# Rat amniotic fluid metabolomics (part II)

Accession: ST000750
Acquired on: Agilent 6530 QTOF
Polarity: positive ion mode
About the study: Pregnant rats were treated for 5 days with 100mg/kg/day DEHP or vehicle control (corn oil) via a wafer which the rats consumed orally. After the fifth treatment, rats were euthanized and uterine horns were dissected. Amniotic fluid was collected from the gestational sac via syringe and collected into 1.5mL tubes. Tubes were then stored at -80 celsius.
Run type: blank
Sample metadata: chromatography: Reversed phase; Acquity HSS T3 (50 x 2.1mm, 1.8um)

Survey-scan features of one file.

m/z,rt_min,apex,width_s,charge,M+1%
277.110,17.64,4.6e3,3,-,-
295.192,17.69,8.6e3,6,-,-
344.280,17.69,8.3e3,6,1,19
273.188,17.69,3.9e3,4,-,-
289.141,17.69,7.7e3,5,1,18
317.174,17.69,5.4e3,5,1,20
279.100,17.69,5.3e3,5,1,20
273.185,17.69,4.2e3,4,-,-
230.248,17.70,6.3e3,6,-,-
430.317,17.71,5.0e3,5,-,-
353.231,17.72,3.9e3,6,1,26
140.994,17.77,4.2e3,6,-,-
432.311,17.79,1.9e4,5,1,30
414.301,17.79,1.3e4,5,1,31
488.270,17.79,1.1e4,5,1,35
472.304,17.79,1.0e4,4,1,29
285.138,17.83,6.0e3,5,-,-
237.149,17.88,3.9e3,5,-,-
277.143,17.89,4.1e3,4,-,-
519.329,17.89,6.7e3,5,1,32
409.257,17.89,3.9e3,6,1,28
356.280,17.91,2.4e4,5,1,22
96.962,17.98,4.7e3,643,-,-
392.280,18.03,4.2e3,5,-,-
316.095,18.06,2.6e4,5,1,23
387.252,18.11,6.6e3,5,1,27
409.236,18.11,5.6e3,5,-,-
239.162,18.16,2.0e4,5,1,17
310.142,18.18,5.4e3,5,-,-
315.125,18.19,8.5e3,5,1,25
651.221,18.19,7.4e3,4,1,39
288.160,18.19,6.5e3,5,1,28
172.112,18.19,5.1e3,5,-,-
197.552,18.19,1.1e4,5,2,27
177.039,18.19,7.0e3,5,2,19
399.076,18.19,5.6e3,5,-,-
368.281,18.21,6.6e3,5,-,-
579.213,18.26,4.2e3,6,1,38
347.222,18.27,7.5e3,7,1,27
563.246,18.27,5.4e3,6,1,35
168.985,18.31,4.1e3,5,-,-
274.112,18.36,4.1e3,6,-,-
195.138,18.37,1.2e4,5,1,14
273.111,18.37,7.1e3,4,-,-
233.087,18.37,7.0e3,6,1,13
117.046,18.37,4.7e3,5,-,-
238.112,18.39,1.7e4,5,-,-
197.086,18.39,4.4e3,6,-,-
285.105,18.39,7.7e3,6,-,-
243.092,18.39,4.7e3,5,-,-
211.134,18.40,4.7e3,4,-,-
437.196,18.45,4.4e3,5,1,31
306.110,18.50,5.9e3,5,-,-
306.113,18.51,5.8e3,5,-,-
357.021,18.54,6.3e3,5,1,21
456.333,18.54,1.2e4,5,1,28
407.243,18.55,4.4e3,6,-,-
250.112,18.61,5.1e3,5,-,-
281.175,18.66,7.0e3,5,-,-
523.287,18.68,4.6e3,5,-,-
388.307,18.68,4.6e3,5,-,-
583.756,18.69,1.3e4,4,1,15
582.248,18.69,5.9e3,5,-,-
140.993,18.69,4.6e3,47,-,-
605.239,18.69,4.1e3,5,1,44
645.291,18.69,1.1e4,5,1,43
613.266,18.69,7.0e3,5,1,54
631.277,18.69,5.5e3,4,1,43
659.271,18.69,3.7e3,5,1,42
296.220,18.70,9.9e3,7,-,-
470.289,18.71,6.3e3,5,1,31
264.144,18.71,4.3e3,5,2,44
448.306,18.72,1.4e4,5,1,34
269.139,18.72,1.1e4,4,1,21
132.051,18.72,7.0e3,6,-,-
144.550,18.72,4.4e3,5,-,-
581.239,18.72,3.8e3,4,-,-
209.118,18.73,2.0e4,5,1,15
288.113,18.73,1.9e4,4,2,35
353.092,18.73,1.9e4,5,-,-
195.075,18.73,1.9e4,5,2,21
348.113,18.73,1.7e4,5,1,22
307.088,18.73,1.2e4,5,-,-
354.085,18.73,8.8e3,5,1,26
575.217,18.73,6.6e3,4,1,35
364.086,18.73,6.1e3,5,-,-
529.207,18.73,5.0e3,5,1,33
165.555,18.73,4.4e3,6,-,-
313.104,18.73,3.9e3,6,-,-
283.157,18.74,5.2e3,6,-,-
253.139,18.74,3.8e3,3,-,-
461.218,18.74,4.1e3,5,1,26
237.147,18.75,2.7e4,5,1,17
358.296,18.75,1.9e4,6,1,25
215.164,18.75,5.8e3,5,-,-
155.142,18.75,5.5e3,5,1,15
147.574,18.76,3.8e3,5,-,-
370.296,18.79,6.8e3,7,1,25
272.258,18.84,4.1e3,5,-,-
311.155,18.85,1.3e4,4,1,20
